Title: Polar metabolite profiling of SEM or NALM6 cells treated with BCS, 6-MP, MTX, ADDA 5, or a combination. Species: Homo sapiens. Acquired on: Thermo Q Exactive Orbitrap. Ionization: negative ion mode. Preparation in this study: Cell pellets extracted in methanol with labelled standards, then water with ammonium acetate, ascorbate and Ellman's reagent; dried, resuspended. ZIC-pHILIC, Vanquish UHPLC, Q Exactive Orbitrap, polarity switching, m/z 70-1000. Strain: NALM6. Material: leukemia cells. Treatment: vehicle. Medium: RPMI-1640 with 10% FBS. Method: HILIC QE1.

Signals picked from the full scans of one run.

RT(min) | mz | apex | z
6.58 | 229.987 | 1.2e6 | -
6.58 | 82.030 | 1.1e6 | -
6.58 | 126.020 | 1.0e6 | -
6.58 | 129.031 | 9.3e5 | -
6.58 | 346.079 | 8.5e5 | 1
6.58 | 305.052 | 8.4e5 | -
6.58 | 192.040 | 7.9e5 | -
6.58 | 123.057 | 7.0e5 | -
6.58 | 403.556 | 7.0e5 | -
6.58 | 350.073 | 6.8e5 | -
6.58 | 222.062 | 5.7e5 | -
6.58 | 74.025 | 5.0e5 | -
6.58 | 319.079 | 4.9e5 | -
6.58 | 212.075 | 4.7e5 | -
6.58 | 121.030 | 4.7e5 | -
6.58 | 134.047 | 4.5e5 | -
6.58 | 114.020 | 4.1e5 | -
6.58 | 172.958 | 4.1e5 | -
6.58 | 511.076 | 3.9e5 | -
6.60 | 94.981 | 5.8e6 | -
6.60 | 249.043 | 2.0e6 | 1
6.60 | 327.048 | 2.0e6 | 1
6.60 | 381.080 | 1.8e6 | 1
6.60 | 382.064 | 1.6e6 | -
6.60 | 250.065 | 1.2e6 | -
6.60 | 245.972 | 1.2e6 | -
6.60 | 229.977 | 1.1e6 | -
6.60 | 389.054 | 7.4e5 | -
6.60 | 304.049 | 7.3e5 | -
6.60 | 255.063 | 5.4e5 | -
6.62 | 409.044 | 2.2e6 | 1
6.62 | 426.938 | 8.0e5 | -
6.62 | 421.044 | 6.3e5 | -
6.62 | 334.059 | 5.8e5 | -
6.62 | 408.060 | 5.4e5 | 1
6.62 | 362.085 | 5.0e5 | -
6.66 | 174.017 | 7.0e5 | -
6.74 | 261.062 | 5.0e6 | -
6.74 | 365.054 | 5.0e6 | 1
6.74 | 101.024 | 2.7e6 | -
6.74 | 381.049 | 2.6e6 | 1
6.74 | 320.063 | 2.2e6 | -
6.74 | 362.042 | 2.0e6 | -
6.74 | 353.054 | 1.7e6 | -
6.74 | 277.038 | 1.6e6 | 1
6.74 | 231.051 | 1.4e6 | -
6.74 | 293.052 | 1.4e6 | -
6.74 | 366.971 | 1.4e6 | -
6.74 | 229.987 | 1.4e6 | -
6.74 | 350.976 | 1.3e6 | -
6.74 | 246.062 | 1.3e6 | -
6.74 | 276.988 | 1.2e6 | -
6.74 | 465.070 | 1.2e6 | 1
6.74 | 85.004 | 1.1e6 | -
6.74 | 378.049 | 1.0e6 | 1
6.74 | 346.078 | 1.0e6 | -
6.74 | 274.001 | 9.6e5 | -
6.74 | 380.065 | 9.3e5 | -
6.74 | 467.086 | 9.2e5 | -
6.74 | 383.065 | 8.9e5 | -
6.74 | 350.054 | 8.9e5 | -
6.74 | 292.068 | 8.8e5 | -
6.74 | 437.075 | 8.7e5 | -
6.74 | 259.046 | 8.7e5 | -
6.74 | 364.057 | 8.6e5 | -
6.74 | 293.176 | 8.4e5 | -
6.74 | 402.992 | 8.2e5 | -
6.74 | 318.083 | 8.1e5 | -
6.74 | 367.069 | 7.8e5 | -
6.74 | 74.025 | 7.8e5 | -
6.74 | 377.073 | 7.8e5 | -
6.74 | 283.265 | 7.7e5 | -
6.74 | 393.050 | 7.4e5 | -
6.74 | 305.052 | 7.3e5 | -
6.74 | 294.084 | 7.1e5 | -
6.74 | 375.086 | 6.9e5 | -
6.74 | 403.556 | 6.7e5 | -
6.74 | 257.031 | 6.5e5 | -
6.74 | 362.054 | 6.4e5 | 1
6.74 | 322.981 | 6.2e5 | -
6.74 | 377.054 | 6.2e5 | -
6.74 | 376.050 | 6.2e5 | -
6.74 | 251.998 | 5.8e5 | -
6.74 | 393.079 | 5.7e5 | -
6.74 | 155.018 | 5.6e5 | -
6.74 | 242.177 | 5.5e5 | -
6.74 | 345.075 | 5.2e5 | -
6.74 | 328.014 | 5.2e5 | -
6.74 | 433.081 | 4.8e5 | -
6.74 | 373.071 | 4.8e5 | -
6.74 | 325.998 | 4.6e5 | -
6.74 | 319.048 | 4.4e5 | -
6.74 | 414.078 | 4.1e5 | -
6.74 | 485.127 | 4.1e5 | -
6.74 | 248.046 | 3.9e5 | -
6.79 | 327.057 | 3.7e6 | -
6.79 | 355.052 | 2.0e6 | -
6.79 | 233.030 | 1.1e6 | -
6.79 | 329.073 | 8.2e5 | -
6.82 | 177.040 | 1.4e6 | -
6.82 | 86.025 | 1.3e6 | -
6.82 | 98.025 | 9.4e5 | -
6.82 | 122.025 | 8.8e5 | -
6.82 | 129.031 | 5.9e5 | -
6.82 | 83.025 | 5.5e5 | -
6.82 | 81.046 | 4.6e5 | -
6.82 | 121.041 | 4.5e5 | -
6.84 | 128.035 | 5.3e6 | -
6.84 | 138.986 | 3.0e6 | -
6.84 | 109.041 | 2.3e6 | -
6.84 | 114.056 | 6.8e5 | -
6.87 | 320.998 | 6.2e6 | -
6.87 | 245.043 | 4.5e6 | 1
6.87 | 88.988 | 2.1e6 | -
6.87 | 316.991 | 1.9e6 | -
6.87 | 153.031 | 1.9e6 | -
6.87 | 135.023 | 1.5e6 | -
6.87 | 365.084 | 1.4e6 | -
6.87 | 664.119 | 1.2e6 | -
6.87 | 168.984 | 1.2e6 | -
6.87 | 211.001 | 1.2e6 | -
6.87 | 82.030 | 1.1e6 | -
6.87 | 351.055 | 1.1e6 | -
6.87 | 339.063 | 1.0e6 | -
6.87 | 258.023 | 9.3e5 | -
6.87 | 153.020 | 9.2e5 | -
6.87 | 245.030 | 9.1e5 | -
6.87 | 349.014 | 8.6e5 | -
6.87 | 305.024 | 8.5e5 | -
6.87 | 275.014 | 8.3e5 | -
6.87 | 302.052 | 8.1e5 | -
6.87 | 157.062 | 7.9e5 | -
6.87 | 183.013 | 7.6e5 | -
6.87 | 124.988 | 7.6e5 | -
6.87 | 315.034 | 7.4e5 | -
6.87 | 275.980 | 6.5e5 | -
6.87 | 200.998 | 6.4e5 | -
6.87 | 303.975 | 5.7e5 | -
6.87 | 335.061 | 5.3e5 | -
6.87 | 273.977 | 5.3e5 | -
6.87 | 446.991 | 5.2e5 | -
6.87 | 198.986 | 5.1e5 | -
6.87 | 212.075 | 5.0e5 | -
6.87 | 291.072 | 5.0e5 | -
6.87 | 291.975 | 5.0e5 | -
6.87 | 228.997 | 4.9e5 | -
6.87 | 121.030 | 4.6e5 | -
6.87 | 402.992 | 4.5e5 | -
6.87 | 232.974 | 4.5e5 | -
6.87 | 179.056 | 4.4e5 | -
6.87 | 165.067 | 4.4e5 | -
6.87 | 106.023 | 4.2e5 | -
6.87 | 322.994 | 4.2e5 | -
6.87 | 365.013 | 4.2e5 | -
6.87 | 337.019 | 4.2e5 | -
6.92 | 75.009 | 7.0e6 | -
6.92 | 133.014 | 6.9e6 | -
6.92 | 339.074 | 6.1e6 | 1
6.92 | 363.038 | 6.1e6 | 1
6.92 | 249.062 | 5.9e6 | -
6.92 | 349.039 | 5.4e6 | -
6.92 | 104.007 | 5.2e6 | -
6.92 | 369.013 | 5.1e6 | 1
6.92 | 321.044 | 4.7e6 | -
6.92 | 291.053 | 4.4e6 | 1
6.92 | 313.023 | 4.4e6 | 1
6.92 | 89.025 | 4.0e6 | -
6.92 | 229.959 | 3.8e6 | -
6.92 | 364.991 | 3.6e6 | -
6.92 | 142.999 | 3.6e6 | -
6.92 | 117.019 | 3.4e6 | -
6.92 | 259.985 | 3.3e6 | -
6.92 | 355.052 | 3.1e6 | 1
6.92 | 487.040 | 2.9e6 | 1
6.92 | 323.008 | 2.7e6 | 1
6.92 | 329.073 | 2.4e6 | -
6.92 | 245.971 | 2.1e6 | -
6.92 | 353.053 | 2.0e6 | 1
6.92 | 291.084 | 2.0e6 | 1
6.92 | 262.062 | 1.9e6 | -
6.92 | 229.977 | 1.9e6 | -
6.92 | 382.965 | 1.8e6 | 1
6.92 | 362.042 | 1.8e6 | -
6.92 | 195.051 | 1.8e6 | -
6.92 | 155.993 | 1.7e6 | -
6.92 | 293.069 | 1.7e6 | -
6.92 | 174.041 | 1.7e6 | -
6.92 | 426.937 | 1.5e6 | -
6.92 | 255.233 | 1.5e6 | 1
6.92 | 276.987 | 1.4e6 | -
6.92 | 373.948 | 1.4e6 | -
6.92 | 338.077 | 1.4e6 | -
6.92 | 515.034 | 1.4e6 | 1
6.92 | 350.975 | 1.3e6 | -
6.92 | 247.046 | 1.3e6 | -
6.92 | 418.996 | 1.3e6 | 1
6.92 | 105.008 | 1.3e6 | -
6.92 | 305.033 | 1.3e6 | -
6.92 | 119.035 | 1.2e6 | -
6.92 | 371.029 | 1.2e6 | -
6.92 | 277.038 | 1.2e6 | -
6.92 | 459.045 | 1.2e6 | -
6.92 | 295.013 | 1.2e6 | -
6.92 | 170.010 | 1.1e6 | -
6.92 | 343.034 | 1.0e6 | -
6.92 | 273.073 | 1.0e6 | -
6.92 | 351.055 | 1.0e6 | -
6.92 | 428.095 | 9.4e5 | -
6.92 | 271.067 | 8.7e5 | -
6.92 | 391.001 | 8.5e5 | -
6.92 | 166.014 | 8.4e5 | -
6.92 | 290.057 | 8.0e5 | -
6.92 | 198.004 | 7.9e5 | -
6.92 | 353.018 | 7.8e5 | -
6.92 | 377.993 | 7.1e5 | -
6.92 | 330.047 | 7.1e5 | -
6.92 | 234.062 | 6.7e5 | -
6.92 | 352.057 | 6.6e5 | -
6.92 | 465.070 | 6.6e5 | -
6.92 | 247.063 | 6.4e5 | -
6.92 | 558.998 | 5.9e5 | -
6.92 | 247.027 | 5.8e5 | -
6.92 | 259.046 | 5.6e5 | -
6.92 | 325.059 | 5.3e5 | -
6.92 | 381.970 | 5.2e5 | -
6.92 | 305.052 | 5.2e5 | -
6.92 | 275.022 | 5.0e5 | -
6.92 | 333.028 | 4.7e5 | -
6.92 | 233.048 | 4.6e5 | -
6.92 | 325.023 | 4.5e5 | -
6.92 | 275.997 | 4.5e5 | -
6.92 | 394.009 | 4.4e5 | -
6.92 | 351.003 | 4.0e5 | -
6.92 | 231.032 | 4.0e5 | -
6.95 | 299.062 | 3.0e6 | -
6.95 | 209.030 | 2.0e6 | -
6.95 | 83.014 | 1.2e6 | -
6.95 | 135.071 | 6.5e5 | -
6.95 | 152.035 | 5.7e5 | -
6.95 | 373.062 | 4.1e5 | -
6.98 | 83.025 | 7.8e5 | -
6.98 | 322.981 | 4.7e5 | -
7.00 | 396.971 | 4.6e5 | -
7.00 | 101.024 | 5.7e6 | -
7.00 | 80.965 | 1.9e6 | -
7.00 | 329.073 | 1.7e6 | -
7.00 | 116.983 | 1.1e6 | -
7.00 | 162.970 | 7.8e5 | -
7.00 | 72.993 | 7.5e5 | -
7.00 | 185.987 | 7.4e5 | -
7.00 | 134.988 | 5.5e5 | -
7.00 | 118.999 | 4.4e5 | -
7.00 | 367.974 | 3.9e5 | -
7.03 | 182.010 | 5.5e6 | -
7.03 | 229.959 | 2.9e6 | -
7.03 | 181.992 | 2.8e6 | -
7.03 | 277.057 | 1.6e6 | -
7.03 | 293.050 | 1.6e6 | 1
7.03 | 277.038 | 1.4e6 | -
7.03 | 245.971 | 1.3e6 | -
7.03 | 276.988 | 1.2e6 | -
7.03 | 174.953 | 1.0e6 | -
7.03 | 263.041 | 1.0e6 | -
7.03 | 302.052 | 1.0e6 | -
7.03 | 380.987 | 9.6e5 | -
7.03 | 157.012 | 9.4e5 | -
7.03 | 291.072 | 9.0e5 | -
7.03 | 260.993 | 8.3e5 | -
7.03 | 259.057 | 7.7e5 | -
7.03 | 103.000 | 7.2e5 | -
7.03 | 303.975 | 6.8e5 | -
7.03 | 279.037 | 6.5e5 | -
7.03 | 239.004 | 6.4e5 | -
7.03 | 102.020 | 6.4e5 | -
7.03 | 315.034 | 6.3e5 | -
7.03 | 380.052 | 5.8e5 | -
7.03 | 323.026 | 5.4e5 | -
7.03 | 249.043 | 5.4e5 | -
7.03 | 394.992 | 5.3e5 | -
7.03 | 235.046 | 5.1e5 | -
7.03 | 278.014 | 5.1e5 | -
7.03 | 378.049 | 4.9e5 | -
7.03 | 299.034 | 4.9e5 | -
7.03 | 381.970 | 4.8e5 | -
7.03 | 222.989 | 4.8e5 | -
7.03 | 275.997 | 4.7e5 | -
7.03 | 333.028 | 4.5e5 | -
7.03 | 248.973 | 4.4e5 | -
7.03 | 383.047 | 4.4e5 | -
7.03 | 291.009 | 4.3e5 | -
7.03 | 287.039 | 4.2e5 | -
7.03 | 265.057 | 4.1e5 | -
7.06 | 154.999 | 4.0e6 | -
7.06 | 81.046 | 4.8e5 | -
7.06 | 169.008 | 4.6e5 | -
7.08 | 213.982 | 3.8e6 | -
7.11 | 280.056 | 5.8e6 | 1
7.11 | 363.038 | 5.4e6 | -
7.11 | 335.017 | 5.0e6 | -
7.11 | 250.984 | 4.8e6 | 1
7.11 | 259.985 | 3.3e6 | -
7.11 | 684.958 | 2.8e6 | 1
7.11 | 291.053 | 2.3e6 | -
7.11 | 229.959 | 2.2e6 | -
7.11 | 277.057 | 2.1e6 | -
7.11 | 382.965 | 1.7e6 | -
7.11 | 366.971 | 1.6e6 | -
7.11 | 381.049 | 1.6e6 | 1
7.11 | 245.971 | 1.6e6 | -
7.11 | 276.988 | 1.6e6 | -
7.11 | 362.042 | 1.5e6 | -
7.11 | 431.077 | 1.4e6 | 1
7.11 | 229.987 | 1.3e6 | -
7.11 | 247.046 | 1.3e6 | -
7.11 | 275.003 | 1.2e6 | -
7.11 | 365.053 | 1.2e6 | -
7.11 | 230.067 | 1.2e6 | -
7.11 | 305.033 | 1.1e6 | -
7.11 | 340.967 | 1.1e6 | -
7.11 | 323.062 | 1.0e6 | 1
7.11 | 277.038 | 9.9e5 | -
7.11 | 563.950 | 9.3e5 | 1
7.11 | 293.177 | 9.1e5 | 1
7.11 | 343.052 | 8.7e5 | -
7.11 | 262.062 | 8.1e5 | -
7.11 | 292.068 | 7.6e5 | -
7.11 | 389.960 | 7.4e5 | -
7.11 | 357.058 | 7.4e5 | -
7.11 | 323.026 | 6.9e5 | -
7.11 | 242.176 | 6.7e5 | -
7.11 | 337.013 | 6.4e5 | -
7.11 | 290.057 | 6.3e5 | -
7.11 | 373.965 | 6.2e5 | -
7.11 | 351.012 | 6.0e5 | -
7.11 | 380.052 | 5.8e5 | -
7.11 | 275.041 | 5.5e5 | -
7.11 | 274.057 | 5.4e5 | -
7.11 | 247.027 | 5.3e5 | -
7.11 | 273.977 | 5.2e5 | -
7.11 | 304.036 | 5.2e5 | -
7.11 | 287.040 | 5.1e5 | -
7.11 | 350.054 | 5.0e5 | -
7.11 | 410.961 | 4.5e5 | -
7.11 | 321.986 | 4.4e5 | -
7.11 | 339.064 | 4.4e5 | -
7.11 | 377.034 | 4.4e5 | -
7.11 | 277.995 | 4.1e5 | -
7.11 | 267.008 | 4.1e5 | -
7.11 | 362.053 | 4.0e5 | -
7.11 | 405.069 | 4.0e5 | -
7.11 | 232.974 | 3.8e5 | -
7.11 | 297.985 | 3.8e5 | -
7.19 | 363.038 | 6.2e6 | -
7.19 | 250.984 | 6.0e6 | -
7.19 | 138.020 | 4.7e6 | -
7.19 | 351.038 | 4.5e6 | 1
7.19 | 281.052 | 4.3e6 | 1
7.19 | 320.063 | 3.6e6 | 1
7.19 | 381.049 | 2.3e6 | 1
7.19 | 341.019 | 2.1e6 | -
7.19 | 323.043 | 2.0e6 | 1
7.19 | 291.053 | 2.0e6 | -
7.19 | 348.057 | 1.9e6 | 1
7.19 | 303.034 | 1.6e6 | -
7.19 | 331.029 | 1.5e6 | -
7.19 | 262.057 | 1.5e6 | -
7.19 | 362.042 | 1.3e6 | -
7.19 | 380.065 | 1.3e6 | -
7.19 | 369.013 | 1.3e6 | -
7.19 | 275.002 | 1.3e6 | 1
7.19 | 350.975 | 1.0e6 | -
7.19 | 350.042 | 1.0e6 | -
7.19 | 316.068 | 1.0e6 | -
7.19 | 323.062 | 9.7e5 | -
7.19 | 396.971 | 8.3e5 | -
7.19 | 274.001 | 8.0e5 | -
7.19 | 310.999 | 7.7e5 | -
7.19 | 311.062 | 7.4e5 | -
7.19 | 275.980 | 7.1e5 | -
7.19 | 449.106 | 6.4e5 | -
7.19 | 231.051 | 6.2e5 | -
7.19 | 323.008 | 5.6e5 | -
7.19 | 252.980 | 5.3e5 | -
7.19 | 357.058 | 5.0e5 | -
7.19 | 234.062 | 4.8e5 | -
7.19 | 333.045 | 4.7e5 | -
7.19 | 377.034 | 4.7e5 | -
7.19 | 322.047 | 4.7e5 | -
7.19 | 273.977 | 4.7e5 | -
7.19 | 245.031 | 4.6e5 | -
7.19 | 261.981 | 4.3e5 | -
7.19 | 380.053 | 4.2e5 | -
7.19 | 337.013 | 4.2e5 | -
7.19 | 451.055 | 4.1e5 | -
7.19 | 379.069 | 4.0e5 | -
7.19 | 343.981 | 4.0e5 | -
7.19 | 233.031 | 4.0e5 | -
7.22 | 226.997 | 5.7e5 | -
7.22 | 307.031 | 4.7e5 | -
7.35 | 136.033 | 1.8e6 | -
